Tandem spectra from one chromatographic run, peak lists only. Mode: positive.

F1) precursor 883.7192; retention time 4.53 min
mz,intensity
599.4324,100
883.7106,71
866.6821,36
233.1737,8
175.1332,7
866.7368,4
291.2140,4
117.0903,3
407.2971,3
309.2328,2

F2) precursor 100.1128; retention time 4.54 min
mz,intensity
55.0573,100
83.0871,68
100.1145,54
53.0413,2

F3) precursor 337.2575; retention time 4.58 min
mz,intensity
59.0657,100
143.1257,53
149.1359,27
57.0370,25
174.9212,15

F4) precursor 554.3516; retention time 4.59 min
mz,intensity
217.0187,100
554.3519,23
360.3232,6

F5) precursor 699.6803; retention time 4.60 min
mz,intensity
361.3274,100
360.3244,53
362.3314,51

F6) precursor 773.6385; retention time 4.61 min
mz,intensity
436.3094,100
773.6434,47
376.2904,16
419.3143,3

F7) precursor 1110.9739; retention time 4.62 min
mz,intensity
773.6430,100
436.3099,81
1110.9706,57
376.2893,3

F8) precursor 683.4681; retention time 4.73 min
mz,intensity
683.4599,100
623.3195,26
59.0624,11
567.2517,7
511.1931,6
566.2507,5
622.3105,5
623.2970,5
510.1951,4
545.2808,3
587.2033,3
622.3303,3
345.3504,2
346.3562,2

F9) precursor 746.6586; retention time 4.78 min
mz,intensity
409.3282,100
360.3236,38
184.0732,5
125.1091,3
605.5459,2

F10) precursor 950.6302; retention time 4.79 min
mz,intensity
950.6291,100
621.3077,19
765.4167,17
709.3560,16
821.4798,15
803.4747,8
691.3431,6
259.1701,6
638.3333,6
747.4025,5
599.3587,5
543.2951,5
859.5330,3
877.5530,3

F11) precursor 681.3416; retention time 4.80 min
mz,intensity
621.3087,100
509.1841,24
565.2457,20
59.0637,6
622.3159,6
335.1770,5
453.1219,5
279.1143,3
223.0527,2
271.2053,2

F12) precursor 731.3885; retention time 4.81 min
mz,intensity
731.3976,100
111.0922,77
184.0778,35
643.3004,25
340.2972,15
339.2900,10
643.2781,7
722.9348,5
109.0895,4

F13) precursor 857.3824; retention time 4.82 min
mz,intensity
237.0841,100
857.3857,44
672.5074,25
195.0362,23
671.5073,4
116.9690,3

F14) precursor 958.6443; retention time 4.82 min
mz,intensity
621.3084,100
958.6416,39
565.2459,10
509.1825,9
335.1775,2

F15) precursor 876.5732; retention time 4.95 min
mz,intensity
599.5007,100
859.5312,17
876.5604,16
691.6481,5
840.4615,2

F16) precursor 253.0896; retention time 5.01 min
mz,intensity
195.0362,100
116.9686,72
59.0629,38
253.0895,11
134.9785,8
114.9520,3
152.9889,3

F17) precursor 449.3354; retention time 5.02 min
mz,intensity
59.0632,100
449.3335,24
97.0857,15
116.9668,15
195.0338,12
326.0614,6

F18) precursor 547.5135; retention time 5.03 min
mz,intensity
210.1859,100
227.2139,30
195.0377,27
530.4954,18
530.3702,7
209.2035,4
116.9665,4
196.0484,4
233.0002,3
196.0391,2

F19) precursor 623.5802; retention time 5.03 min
mz,intensity
623.5797,100
286.2498,20
547.5278,13
59.0629,12
558.2598,8
511.2003,7
567.2396,7
545.2934,7
239.2312,5
510.1861,5
210.1860,4
547.5088,4
228.1985,4
429.2808,3

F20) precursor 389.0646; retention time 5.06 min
mz,intensity
195.0362,100
116.9686,30
371.0541,18
389.0651,6
134.9786,4

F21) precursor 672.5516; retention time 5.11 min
mz,intensity
672.5552,100
432.3110,22
655.4465,20
414.2987,8
521.3758,8
443.3685,7
520.3696,6
555.4261,5
195.0398,4
386.2991,3
503.3700,3
502.3567,3
119.0843,3
317.2258,3

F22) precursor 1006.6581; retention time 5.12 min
mz,intensity
1006.6633,100
709.3210,13
623.5003,12
944.4719,11
653.2693,10
765.3913,8
821.4340,7
747.3762,5
691.3156,4
821.4733,4
731.4229,4
803.4454,4
635.2567,4
877.5214,3

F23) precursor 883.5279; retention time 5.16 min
mz,intensity
883.5264,100
623.5024,42
698.5225,28
283.0198,3
697.5178,3
880.6565,2
284.0237,1
599.5098,1
285.0221,1
823.4625,1

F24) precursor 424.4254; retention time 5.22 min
mz,intensity
59.0629,100
149.0200,13
239.1486,12
177.1060,11
167.0349,7
407.2993,6
308.2587,5
135.1199,4
133.0852,4
116.9686,3
165.0916,3
407.3343,2
389.1913,2

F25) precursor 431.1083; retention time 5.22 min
mz,intensity
237.0830,100
195.0352,66
116.9673,17
431.1115,12
134.9745,5

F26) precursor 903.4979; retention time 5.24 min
mz,intensity
903.4878,100
626.5190,66
886.5531,13
625.5185,13
286.9894,3

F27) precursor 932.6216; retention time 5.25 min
mz,intensity
872.4684,100
915.5986,99
932.6227,91
259.1688,88
503.1868,45
859.5312,27
873.4756,24
897.5692,24
785.4476,22
800.5996,21
841.5243,20
803.4863,16
894.4313,13
897.6042,13

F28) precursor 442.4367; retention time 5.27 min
mz,intensity
442.4323,100
59.0625,97
407.2562,16
425.3348,5
425.2808,3
425.3128,3
327.2855,3

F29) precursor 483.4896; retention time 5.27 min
mz,intensity
384.3815,100
100.1118,77
483.4889,32
466.3942,28
284.1762,27
406.2472,19
177.1101,19
283.1743,16
195.0323,13
133.0827,7
466.4536,7
59.0608,5

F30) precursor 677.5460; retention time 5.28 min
mz,intensity
677.5471,100
184.0730,37
185.0768,12
186.0767,6
125.0003,1

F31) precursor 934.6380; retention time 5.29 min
mz,intensity
934.6372,100
749.4247,35
693.3631,24
527.2994,19
637.2999,17
731.4146,16
805.4861,12
471.2372,12
581.2369,11
675.3513,11
415.1747,9
619.2895,7
563.2258,6
861.5479,5

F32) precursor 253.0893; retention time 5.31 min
mz,intensity
195.0360,100
116.9684,72
59.0628,45
253.0881,9
134.9789,6
152.9886,3
114.9523,2

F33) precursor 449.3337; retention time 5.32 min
mz,intensity
59.0625,100
431.0193,69
116.9668,56
195.0371,55
388.9798,54
449.3295,44
244.8226,23
255.0057,22
262.8310,10
255.0219,10
197.0380,9
71.0876,4
212.9576,3

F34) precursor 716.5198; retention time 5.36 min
mz,intensity
573.4892,100
716.5186,42
699.5001,13
631.4433,6
575.4950,4
601.5234,4
609.2549,4
356.9870,3
631.4775,2
184.0730,2
184.0882,2
631.4599,2

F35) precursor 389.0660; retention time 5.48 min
mz,intensity
195.0364,100
116.9682,28
371.0541,19
389.0670,6
134.9789,4

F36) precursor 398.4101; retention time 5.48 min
mz,intensity
59.0627,100
398.4084,26
340.3552,12
381.2155,7
100.1180,5
377.7514,3
381.2816,2

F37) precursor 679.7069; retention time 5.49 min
mz,intensity
184.0730,100
340.3575,31
185.0752,18
550.4855,9
679.7037,7
550.5046,5
59.0620,3
677.3818,3
549.4938,3
662.5088,3
125.0007,3

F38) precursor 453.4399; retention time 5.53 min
mz,intensity
88.0768,100
259.0670,63
435.3779,63
453.4401,36
239.1504,23
379.2863,22
217.0163,14
187.0345,13
417.3752,13
259.2210,10
59.0633,9
70.0740,4
436.3375,3
100.1110,3

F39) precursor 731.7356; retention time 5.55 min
mz,intensity
366.3707,100
184.0729,38
731.7403,33
713.5981,27
349.3459,26
655.5461,11
294.2823,10
722.9451,9
184.0879,9
713.6311,9
714.5425,8
673.5538,7
340.2908,5
59.0631,4

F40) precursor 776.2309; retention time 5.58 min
mz,intensity
776.2303,100
355.0693,41
371.1014,40
445.1198,23
429.0880,22
281.0532,17
341.0188,16
741.1904,16
503.1102,15
297.0818,6
266.9982,6
519.1421,5
223.0657,5
591.5261,4

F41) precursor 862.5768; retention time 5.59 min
mz,intensity
585.5244,100
845.5551,30
677.5488,26
804.5463,9
748.5875,4
602.5117,3
415.2077,3
184.0701,3
782.5473,2
845.4838,2
337.2835,2

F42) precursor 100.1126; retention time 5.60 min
mz,intensity
55.0573,100
83.0873,74
100.1140,53
53.0420,5

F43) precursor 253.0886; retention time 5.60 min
mz,intensity
195.0364,100
116.9683,73
59.0628,45
253.0903,10
134.9778,6
88.9374,3
114.9530,3
152.9879,2

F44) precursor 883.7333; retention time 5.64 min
mz,intensity
469.3258,100
469.3667,43
437.3615,22
689.5542,16
184.0750,3
283.0211,2

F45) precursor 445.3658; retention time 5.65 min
mz,intensity
445.3647,100
417.3766,14
289.2899,9
399.3676,9
139.0740,7
195.0343,6
428.3526,6
385.3588,6
409.3552,5
151.0761,5
427.3450,5
291.1908,4
149.1046,4
307.2959,4

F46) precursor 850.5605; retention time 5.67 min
mz,intensity
752.5948,100
763.4498,29
651.5205,25
572.5479,24
590.5526,21
770.5908,18
770.6151,18
590.5209,17
665.5413,16
791.4924,16
752.6297,16
763.4992,15
184.0727,15
665.5261,15

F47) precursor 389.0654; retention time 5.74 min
mz,intensity
195.0363,100
116.9685,29
371.0553,19
389.0638,6
134.9779,4

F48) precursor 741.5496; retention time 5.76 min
mz,intensity
741.5476,100
552.5070,53
682.4804,30
558.4838,21
551.5018,7
724.5129,5
600.5116,3
524.3970,1

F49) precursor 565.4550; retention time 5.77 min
mz,intensity
371.0555,100
195.0368,34
565.4592,28
489.3918,18
329.0077,14
116.9669,6
310.9986,6
429.3666,6
59.0636,6
268.2587,4
268.9456,3
429.3814,3
371.3267,3
353.0432,3

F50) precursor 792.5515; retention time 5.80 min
mz,intensity
649.5173,100
792.5506,82
607.5467,13
775.5248,12
605.5396,9
184.0723,7
339.2903,6
734.5753,5
606.5457,5
734.5443,3
195.0367,3

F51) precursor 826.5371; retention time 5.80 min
mz,intensity
826.5281,100
739.4570,18
767.4574,11
643.4731,10
457.2025,10
475.2112,4
777.5652,3
768.5789,3
621.5036,3
355.2860,3
808.6840,3
768.5499,3
627.5541,2
457.2314,2

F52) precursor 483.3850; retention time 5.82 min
mz,intensity
483.3877,100
117.0360,24
409.3622,9
409.3394,9
283.1755,4
199.1140,3
427.3616,3
59.0622,2
99.0268,2
195.0417,1
89.0630,1
71.0859,1
116.9664,1
81.0733,1

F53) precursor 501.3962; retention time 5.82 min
mz,intensity
483.3840,100
341.3047,34
117.0365,17
409.3449,14
501.3936,10
199.1122,5
397.0112,4

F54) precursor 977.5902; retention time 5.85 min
mz,intensity
783.5622,100
782.5594,21
977.5920,18
184.0746,6
782.6049,5
628.5364,5
878.5762,4
253.0906,4
781.5681,4
185.0777,3
195.0364,2
630.5886,2

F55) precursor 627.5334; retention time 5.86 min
mz,intensity
627.5338,100
497.4144,20
341.3056,15
609.4648,11
420.3852,3
149.0741,1
395.3144,1
203.1799,1
625.5257,1
269.2276,1
95.0869,1
133.1014,1
119.0854,1
378.3735,1

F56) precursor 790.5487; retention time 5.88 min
mz,intensity
605.5406,100
790.5486,48
604.5384,22
603.5349,15

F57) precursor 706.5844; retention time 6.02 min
mz,intensity
706.5801,100
184.0737,36
185.0767,13
186.0783,11
187.0807,1
688.5723,1
563.5036,1
704.3162,1
125.0003,1

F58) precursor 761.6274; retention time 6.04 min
mz,intensity
703.5750,100
184.0736,45
185.0760,3

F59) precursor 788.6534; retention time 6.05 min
mz,intensity
603.5323,100
647.5027,28
184.0736,4
352.2850,2
339.2897,2

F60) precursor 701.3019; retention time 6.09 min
mz,intensity
184.0735,100
683.5682,75
521.5146,33
264.2700,23
265.2715,17
682.5602,14
502.5034,10
684.4719,10
520.5104,9
603.5051,7
282.2790,6
539.5117,5
283.2794,4
503.5010,4

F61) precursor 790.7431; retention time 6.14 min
mz,intensity
369.3518,100
605.5433,58
404.3890,35
649.5176,24
604.5358,8
603.5326,5
184.0733,4
386.3792,3

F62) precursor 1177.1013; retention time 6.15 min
mz,intensity
369.3520,100
404.3894,99
790.7416,45
386.3788,4

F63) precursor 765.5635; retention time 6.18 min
mz,intensity
765.5582,100
707.5379,56
624.5038,49
184.0721,10
580.5356,8
706.5330,4
623.4990,3
337.2703,2
338.2746,1
185.0755,1

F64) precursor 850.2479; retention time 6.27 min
mz,intensity
850.2482,100
355.0717,37
371.1025,28
445.1194,19
815.2119,14
429.0906,13
341.0208,12
281.0527,9
806.5710,9
503.1049,5
267.0016,4
184.0752,4
223.0652,4
519.1416,3

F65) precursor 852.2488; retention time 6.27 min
mz,intensity
852.2476,100
355.0706,18
817.2112,13
371.1032,12
357.0686,12
356.0739,8
667.5606,8
373.1016,8
372.1062,8
431.0827,7
447.1173,6
429.0897,5
445.1216,5
341.0143,5

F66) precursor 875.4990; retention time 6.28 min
mz,intensity
875.4986,100
195.0362,80
690.6437,73
603.5381,9
732.5617,9
817.5799,8
689.6375,7
116.9677,6
815.5615,4
788.5641,3
706.5409,3
615.5416,3
707.5236,3
789.5323,2

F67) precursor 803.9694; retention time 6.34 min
mz,intensity
783.5710,100
184.0737,85
782.5688,77
784.5845,27
745.4787,25
786.5711,17
605.5380,14
784.5490,12
618.5503,12
621.4827,10
185.0735,8
385.2804,8
785.6384,7
782.5184,6

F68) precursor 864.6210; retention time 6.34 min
mz,intensity
806.5659,100
864.6182,17
184.0731,12
679.5627,3

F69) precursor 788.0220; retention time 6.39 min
mz,intensity
603.5323,100
184.0728,16
623.4995,13
646.4819,3
647.5010,2
729.5846,2

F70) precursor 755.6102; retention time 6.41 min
mz,intensity
755.6007,100
184.0739,42
696.4681,19
572.4703,13
550.4932,4
146.9822,3
733.5744,3
734.5551,3
737.5941,3
695.4567,3
185.0771,2
733.5488,2
732.5699,2
549.4942,1

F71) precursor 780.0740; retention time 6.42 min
mz,intensity
759.5718,100
184.0741,66
758.5694,53
760.5762,53
721.4778,46
597.4853,31
185.0764,7
575.5034,7
605.5508,7
146.9819,6
721.5479,4
780.0672,3

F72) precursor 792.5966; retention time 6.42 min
mz,intensity
607.5555,100
606.5536,24
651.5251,21
605.5497,17
650.5213,3

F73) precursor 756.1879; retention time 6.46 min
mz,intensity
184.0727,100
576.5340,49
738.5776,44
738.6033,25
732.5607,24
573.4802,18
558.5307,15
575.4950,14
735.5509,14
734.5508,13
754.5418,11
185.0766,11
697.4626,10
733.5886,8

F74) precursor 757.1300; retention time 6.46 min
mz,intensity
184.0733,100
755.5349,45
754.5313,36
576.5299,34
732.5527,27
603.5391,19
739.5870,19
733.5739,18
738.5887,16
754.5795,16
262.2532,15
185.0742,13
697.4767,13
695.4449,10

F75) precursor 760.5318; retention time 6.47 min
mz,intensity
184.0740,100
185.0770,42
186.0784,19
758.1315,8
125.0008,4
385.2731,3

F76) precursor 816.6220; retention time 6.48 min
mz,intensity
758.5662,100
631.5647,44
184.0741,15
675.5327,9

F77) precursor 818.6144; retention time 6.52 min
mz,intensity
760.5748,100
633.5684,33
184.0729,14
759.5710,12
677.5401,12
632.5688,5
631.5654,4
185.0755,3

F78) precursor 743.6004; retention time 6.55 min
mz,intensity
602.5200,100
601.5189,10
184.0735,3

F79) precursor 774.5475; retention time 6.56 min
mz,intensity
774.5513,100
339.2900,30
387.2887,22
633.5225,10
388.2627,9
338.3058,6
589.5541,4
184.0736,3
389.3056,3
716.5537,2
436.2850,2
510.2985,2
386.2419,2
506.2922,1

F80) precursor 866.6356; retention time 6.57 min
mz,intensity
808.5826,100
681.5793,40
184.0735,12

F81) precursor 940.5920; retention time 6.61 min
mz,intensity
746.5686,100
940.5959,28
808.6642,17
184.0735,10
906.6340,8
826.6749,7
646.6135,3
628.6033,2

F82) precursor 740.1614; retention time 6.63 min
mz,intensity
599.5047,100
560.5381,14
313.2731,13
722.5784,12
542.5575,12
681.4835,11
184.0704,6
681.5290,5
599.4659,5
262.2561,5
280.2679,4
203.1748,3

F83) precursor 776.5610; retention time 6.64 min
mz,intensity
718.5712,100
184.0737,26
340.2947,25
339.2892,21
591.5566,18
341.2960,15
635.5357,5
338.3005,4
758.5576,3
266.2558,2

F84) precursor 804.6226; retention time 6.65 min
mz,intensity
746.5693,100
619.5662,27
184.0737,14
605.5491,4

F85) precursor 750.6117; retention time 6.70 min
mz,intensity
609.5189,100
386.2756,42
387.2802,31
385.2726,20
365.2635,16
364.2602,12
692.5554,10
366.2675,8
363.2899,7
184.0734,5
389.3049,3
608.5068,3
388.2595,3
732.5125,3

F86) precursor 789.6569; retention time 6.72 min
mz,intensity
731.6030,100
184.0731,26
604.5353,5

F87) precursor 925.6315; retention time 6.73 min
mz,intensity
731.6045,100
793.6731,72
891.6394,50
811.6827,27
925.6313,20
184.0733,17
631.6191,13
613.6080,4
792.6689,3
908.6638,3
649.6304,3
630.6152,3
264.2691,2
873.6295,2

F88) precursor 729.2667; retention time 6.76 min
mz,intensity
711.5951,100
549.5417,41
264.2692,33
265.2728,18
710.5921,17
548.5399,14
531.5317,12
567.5518,5
530.5305,5
282.2804,4
252.2677,3
533.5477,2

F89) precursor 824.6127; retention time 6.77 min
mz,intensity
824.6086,100
766.5734,58
184.0733,21
681.5834,6
725.5196,6
389.3030,5
807.5491,3
737.5797,3
764.4643,3
806.6331,3
185.0753,3
662.6295,2
737.5989,2
607.5601,2

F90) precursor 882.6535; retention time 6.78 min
mz,intensity
640.6238,100
802.6733,61
622.6119,54
767.6523,49
865.6210,26
785.6679,14
824.6202,6
605.6048,6
604.6027,5
762.4599,4
264.2653,4
587.5933,4
785.6966,3
605.5486,3

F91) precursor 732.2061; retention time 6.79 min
mz,intensity
184.0736,100
185.0758,10
714.5963,3
124.9995,3
713.6041,3
591.5271,2
264.2679,2

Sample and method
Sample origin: Mus musculus
Sample: time: 36 weeks of age; method: QTOF positive mode; treatment: high-fat diet (54% kcal lard); genotype: db/+ heterozygote; material: sciatic nerve; strain: BL6 (C57BL/6J)
Study: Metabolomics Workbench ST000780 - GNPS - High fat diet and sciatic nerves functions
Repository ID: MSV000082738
